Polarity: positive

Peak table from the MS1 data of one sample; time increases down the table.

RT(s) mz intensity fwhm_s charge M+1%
246 331.052 1.1e1 4 - -
246 700.370 9.7e0 4 - -
247 611.163 3.9e1 3 - -
247 322.181 3.0e1 5 - -
247 1631.343 1.9e1 4 - -
247 951.137 2.2e1 3 - -
247 533.596 1.1e1 4 - -
247 543.062 1.1e1 2 - -
248 432.114 2.6e1 3 - -
248 1069.215 1.6e1 4 - -
248 481.101 3.2e1 5 - -
249 619.075 4.6e1 4 - -
249 310.046 2.2e1 5 2 32
249 620.088 1.8e1 4 - -
249 588.138 1.7e1 4 - -
249 112.959 1.3e1 8 - -
249 110.022 1.3e1 5 - -
250 592.621 3.8e1 4 - -
250 1693.464 2.4e1 2 - -
250 1746.391 1.4e1 2 - -
250 900.651 1.4e1 3 - -
250 548.150 5.4e1 4 1 26
250 618.070 5.0e1 6 - -
250 593.131 3.2e1 6 - -
250 310.041 2.4e1 3 2 29
250 591.617 2.4e1 3 - -
250 1184.226 2.1e1 3 - -
250 112.963 1.4e1 6 - -
250 1153.263 1.4e1 3 - -
250 900.166 1.2e1 4 - -
251 626.176 1.8e1 4 - -
252 169.982 9.1e0 7 - -
252 159.105 3.8e1 4 - -
253 102.015 1.2e1 7 - -
253 111.020 3.5e1 11 - -
253 141.961 3.2e1 10 - -
253 112.956 9.1e0 8 - -
254 485.106 2.9e1 3 - -
254 562.051 2.7e1 3 - -
254 978.163 2.1e1 3 - -
255 461.119 1.7e1 4 - -
255 279.538 1.1e1 3 - -
256 128.956 3.5e1 3 - -
257 568.195 1.7e1 2 - -
257 757.236 1.6e1 6 - -
257 567.547 1.0e1 2 - -
257 533.177 4.7e1 4 - -
257 651.095 3.9e1 3 - -
257 529.046 3.3e1 3 - -
257 633.134 2.8e1 4 - -
257 1837.397 2.7e1 2 - -
257 325.039 2.4e1 3 - -
257 945.664 1.9e1 3 2 95
257 1246.259 1.8e1 4 - -
257 757.220 1.4e1 7 - -
258 619.135 2.7e1 3 - -
258 1213.282 2.6e1 3 - -
258 648.578 1.9e1 3 - -
258 694.094 1.3e1 5 - -
258 317.067 4.3e1 4 - -
258 158.005 2.1e1 6 - -
258 531.048 1.0e1 3 - -
261 111.023 3.9e1 7 - -
261 115.971 1.4e1 6 - -
261 679.861 1.0e1 3 - -
262 114.971 1.4e1 3 - -
262 741.216 4.2e1 4 - -
262 130.011 1.4e1 10 - -
262 679.357 9.1e0 5 - -
263 810.118 1.9e1 3 - -
263 578.163 1.9e1 3 - -
264 186.963 2.8e1 9 - -
264 225.154 1.7e1 3 - -
265 1302.253 4.3e1 3 - -
265 464.135 3.0e1 3 - -
265 772.234 1.8e1 5 - -
265 840.131 1.4e1 2 - -
265 147.050 1.0e1 5 - -
265 759.604 1.0e1 3 - -
265 680.110 3.0e1 4 - -
265 111.020 2.8e1 5 - -
266 141.964 3.0e1 13 - -
266 114.974 1.2e1 5 - -
267 186.959 3.3e1 3 - -
268 565.166 3.8e1 2 - -
268 141.961 3.3e1 7 - -
268 112.017 1.3e1 15 - -
268 158.006 2.7e1 10 - -
268 155.030 1.5e1 5 - -
268 102.014 1.1e1 4 - -
269 736.744 4.6e1 3 3 96
270 801.223 2.7e1 6 - -
270 172.003 9.1e0 5 - -
271 515.239 1.8e1 3 - -
271 159.969 1.3e1 6 - -
271 114.976 1.5e1 3 - -
272 565.154 3.5e1 5 - -
273 171.997 1.2e1 7 - -
273 115.967 1.7e1 5 - -
273 111.986 1.6e1 3 - -
274 532.038 2.2e1 3 - -
275 130.010 1.4e1 3 - -
275 579.173 5.2e1 4 - -
275 757.200 3.8e1 3 - -
275 350.217 3.7e1 4 - -
275 307.104 1.4e1 3 - -
275 154.992 1.2e1 4 - -
275 169.982 1.1e1 8 - -
276 302.207 1.6e1 2 - -
276 114.970 1.2e1 6 - -
276 130.972 4.0e1 4 - -
276 158.009 2.8e1 8 - -
276 110.020 2.0e1 21 - -
276 145.933 1.5e1 8 - -
277 577.161 2.6e1 10 - -
278 163.134 2.3e1 3 - -
278 363.142 1.2e1 3 - -
279 130.013 1.1e1 5 - -
279 538.231 4.3e1 3 - -
280 341.142 5.3e1 3 - -
280 323.138 4.2e1 6 - -
280 593.158 3.6e1 4 - -
280 100.510 1.4e1 6 - -
280 186.962 3.1e1 6 - -
281 158.007 2.8e1 14 - -
281 114.977 1.0e1 2 - -
281 787.219 1.8e1 2 1 56
282 411.115 3.7e1 3 - -
282 546.047 5.3e1 3 - -
282 500.043 4.1e1 4 - -
282 501.055 3.4e1 3 - -
282 949.181 2.4e1 3 - -
282 917.229 2.2e1 2 - -
283 381.101 2.8e1 3 - -
283 962.165 2.7e1 3 - -
283 186.959 2.4e1 4 - -
283 251.029 2.2e1 3 - -
285 671.182 1.5e1 4 - -
285 433.120 3.1e1 4 - -
285 655.186 3.1e1 5 - -
285 112.018 1.8e1 10 - -
286 479.123 2.5e1 3 - -
287 128.957 4.7e1 4 - -
287 111.985 2.0e1 7 - -
287 577.160 4.2e1 6 - -
288 141.962 3.7e1 18 - -
288 565.178 1.5e1 4 - -
288 596.173 1.2e1 4 - -
288 186.960 2.9e1 5 - -
289 207.068 2.6e1 4 - -
289 110.021 1.2e1 7 - -
289 159.966 1.0e1 7 - -
289 156.971 1.1e1 4 - -
290 102.014 1.5e1 15 - -
291 499.132 3.3e1 3 - -
291 854.153 2.6e1 4 - -
291 530.056 2.5e1 4 - -
291 476.139 1.6e1 3 - -
291 286.546 1.2e1 4 - -
291 972.277 1.8e1 3 - -
291 571.092 1.6e1 3 - -
291 577.059 1.5e1 3 - -
291 381.098 1.2e1 3 - -
291 815.198 1.1e1 4 - -
292 860.139 3.1e1 3 - -
292 209.158 2.6e1 3 - -
292 987.273 1.7e1 3 - -
292 1726.510 1.1e1 3 - -
292 1300.272 2.5e1 3 - -
292 525.129 2.1e1 4 - -
292 1301.249 1.8e1 5 - -
292 714.060 1.0e1 3 - -
293 546.052 3.6e1 5 - -
293 492.136 2.8e1 3 - -
293 363.076 2.2e1 2 - -
293 1595.342 1.7e1 3 - -
294 793.201 2.4e1 3 - -
294 130.016 1.1e1 4 - -
295 385.134 2.0e1 2 - -
295 113.969 4.2e1 4 - -
295 447.140 1.4e1 8 - -
296 177.060 3.0e1 7 - -
296 795.135 2.2e1 4 - -
296 130.010 1.3e1 9 - -
296 159.972 1.0e1 4 - -
297 748.142 2.0e1 4 - -
297 112.020 1.5e1 11 - -
297 712.253 4.1e1 3 - -
297 789.162 3.0e1 4 - -
297 169.986 1.0e1 4 - -
298 579.169 4.1e1 3 - -
298 355.128 2.8e1 4 1 25
298 156.970 1.3e1 2 - -
299 182.196 4.6e1 3 - -
299 347.076 2.8e1 4 - -
299 145.935 1.9e1 6 - -
299 130.013 1.2e1 9 - -
300 141.965 3.8e1 17 - -
300 671.198 3.6e1 4 1 47
301 193.089 1.7e1 4 - -
301 139.028 1.0e1 9 - -
301 130.013 1.2e1 9 - -
301 408.219 1.2e1 3 - -
302 186.963 3.8e1 13 - -
302 569.822 2.8e1 3 - -
302 112.018 2.0e1 15 - -
302 171.997 1.4e1 5 - -
302 596.171 1.1e1 4 - -
303 177.059 1.7e1 4 - -
303 115.967 1.5e1 19 - -
303 610.197 5.2e1 4 - -
304 611.189 1.9e1 3 - -
304 112.960 1.9e1 3 - -
304 595.167 2.6e1 8 - -
305 689.222 1.7e1 4 - -
305 102.014 1.2e1 10 - -
306 307.106 4.1e1 3 - -
306 653.174 3.4e1 3 - -
306 158.005 2.6e1 19 - -
306 145.052 2.1e1 2 - -
306 103.041 1.1e1 4 - -
307 447.188 4.6e1 4 - -
307 127.042 2.5e1 4 - -
307 130.970 5.4e1 16 - -
307 158.009 2.8e1 8 - -
307 114.974 1.1e1 3 - -
308 145.935 2.2e1 5 - -
308 533.204 1.1e1 5 - -
308 569.185 5.2e1 3 - -
309 801.235 3.9e1 4 - -
310 130.972 4.9e1 7 - -
310 186.965 3.0e1 4 - -
310 111.983 2.3e1 3 - -
311 639.192 2.1e1 5 - -
311 100.511 1.7e1 8 - -
312 937.283 1.5e1 3 - -
313 515.248 3.3e1 5 - -
313 323.132 2.0e1 4 - -
313 169.980 1.2e1 8 - -
313 521.198 1.2e1 3 - -
314 331.086 3.9e1 13 - -
314 141.967 2.9e1 5 - -
314 659.301 1.9e1 5 1 38
314 477.137 1.2e1 3 - -
314 115.967 1.4e1 3 - -
315 742.207 1.8e1 4 - -
315 241.893 1.0e1 7 - -
316 186.961 4.6e1 13 - -
316 128.954 5.1e1 64 - -
317 149.032 2.1e1 3 - -
317 102.014 1.2e1 10 - -
317 130.010 1.1e1 4 - -
318 985.275 3.5e1 3 - -
318 141.962 3.5e1 6 - -
318 588.093 2.1e1 4 - -
318 112.016 1.8e1 4 - -
318 156.972 1.1e1 4 - -
319 492.139 2.7e1 3 - -
319 464.139 3.9e1 3 - -
319 115.970 1.5e1 9 - -
320 735.218 2.2e1 4 - -
320 110.021 1.9e1 11 - -
320 112.962 1.3e1 10 - -
321 111.988 1.9e1 10 - -
321 133.105 2.1e1 3 - -
321 667.162 1.2e1 5 - -
321 137.101 1.1e1 3 - -
322 191.146 1.5e1 5 - -
322 653.176 5.3e1 3 - -
323 111.981 2.0e1 4 - -
324 486.253 1.1e1 4 - -
328 111.985 1.9e1 5 - -
328 102.019 1.4e1 3 - -
328 154.993 1.4e1 5 - -
328 114.977 1.1e1 5 - -
329 158.006 2.7e1 15 - -
329 145.932 1.5e1 3 - -
329 115.969 1.5e1 7 - -
329 128.953 5.0e1 6 - -
330 114.974 1.3e1 6 - -
331 111.982 2.4e1 4 - -
331 130.011 1.6e1 11 - -
332 764.189 4.3e1 4 - -
332 775.198 2.9e1 3 - -
332 717.219 1.8e1 5 - -
332 587.093 1.5e1 3 - -
332 177.058 4.4e1 5 - -
332 790.155 4.4e1 4 - -
332 765.186 4.1e1 4 - -
332 757.214 1.7e1 4 - -
332 685.198 1.5e1 3 - -
332 1490.489 1.1e1 4 - -
333 718.214 4.1e1 3 - -
333 735.350 2.2e1 2 - -
333 738.248 1.2e1 5 - -
333 398.074 1.3e1 3 - -
333 100.509 1.1e1 13 - -
334 159.969 1.1e1 7 - -
335 130.013 1.5e1 8 - -
338 115.966 1.5e1 8 - -
338 660.220 1.0e1 3 - -
338 145.931 1.3e1 3 - -
338 102.012 1.1e1 5 - -
340 112.963 1.3e1 5 - -
340 186.961 4.6e1 29 - -
340 325.128 2.2e1 4 - -
340 221.122 1.5e1 3 - -
340 551.144 1.5e1 3 - -
341 127.041 1.0e1 4 - -
342 141.962 3.7e1 28 - -
342 111.986 2.3e1 18 - -
342 451.159 1.4e1 4 - -
343 582.140 3.6e1 4 - -
343 158.008 3.5e1 9 - -
343 674.083 3.0e1 3 - -
344 611.130 4.8e1 5 - -
344 171.998 1.3e1 5 - -
345 145.935 1.2e1 10 - -
345 331.085 2.2e1 6 - -
346 158.006 2.8e1 23 - -
346 411.040 2.6e1 4 - -
348 114.971 1.2e1 5 - -
349 746.197 3.1e1 2 - -
349 111.983 1.8e1 5 - -
350 159.970 1.2e1 8 - -
351 805.237 3.8e1 3 - -
352 171.996 1.3e1 7 - -
353 728.201 2.5e1 3 - -
353 508.168 1.3e1 4 - -
353 102.016 1.3e1 10 - -
353 250.993 1.2e1 4 - -
353 921.277 1.2e1 3 - -
353 236.174 1.0e1 4 - -
354 121.031 1.9e1 3 - -
354 159.964 1.1e1 4 - -
354 139.042 4.1e1 5 - -
354 112.962 1.5e1 5 - -
354 757.203 9.1e0 3 - -
355 237.965 3.9e1 5 - -
355 278.986 9.1e0 4 - -
356 130.011 1.1e1 3 - -
356 115.965 1.4e1 4 - -
356 111.522 1.1e1 11 - -
357 1708.245 2.1e1 4 - -
358 746.205 3.6e1 5 - -
358 154.993 1.6e1 21 - -
359 1310.382 1.3e1 4 - -
359 139.991 1.2e1 14 - -
359 159.971 1.2e1 3 - -
359 186.965 3.8e1 7 - -
360 236.944 1.0e1 4 - -
361 112.019 2.6e1 7 - -
361 117.938 1.1e1 7 - -
363 579.142 2.0e1 7 - -
363 114.975 1.4e1 4 - -
363 112.960 1.6e1 12 - -
363 469.121 1.6e1 4 - -
364 828.143 2.2e1 6 - -
365 778.223 1.7e1 5 - -
365 145.931 1.2e1 7 - -
367 143.965 1.4e1 5 - -
369 100.509 1.7e1 6 - -
370 689.229 1.6e1 3 - -
371 112.018 3.0e1 16 - -
372 112.962 1.7e1 10 - -
374 110.019 2.3e1 11 - -
374 112.016 2.2e1 4 - -
375 158.006 3.9e1 12 - -
376 141.964 3.6e1 11 - -
376 159.969 1.8e1 9 - -
377 154.989 1.4e1 7 - -
377 171.993 1.3e1 5 - -
378 117.939 1.1e1 4 - -
379 184.989 1.1e1 4 - -
380 111.986 2.6e1 14 - -
381 430.131 1.6e1 4 - -
382 115.970 1.3e1 4 - -
382 182.978 1.2e1 5 - -
383 156.977 1.7e1 4 - -
384 186.965 4.8e1 7 - -
384 112.960 1.5e1 7 - -
384 141.966 2.9e1 4 - -
384 154.998 1.6e1 8 - -
385 111.983 1.7e1 6 - -
385 100.513 1.3e1 6 - -
386 186.961 4.9e1 31 - -
386 159.972 1.6e1 5 - -
388 169.981 1.7e1 4 - -
389 141.962 3.7e1 5 - -
389 159.966 1.4e1 5 - -
390 130.012 1.8e1 8 - -
390 156.976 1.8e1 3 - -
390 171.996 1.3e1 12 - -
391 824.350 1.4e1 4 - -
391 130.009 1.3e1 6 - -
391 145.934 1.8e1 19 - -
392 100.511 1.4e1 17 - -
393 186.964 4.8e1 12 - -
393 112.018 3.5e1 15 - -
393 158.007 3.1e1 21 - -
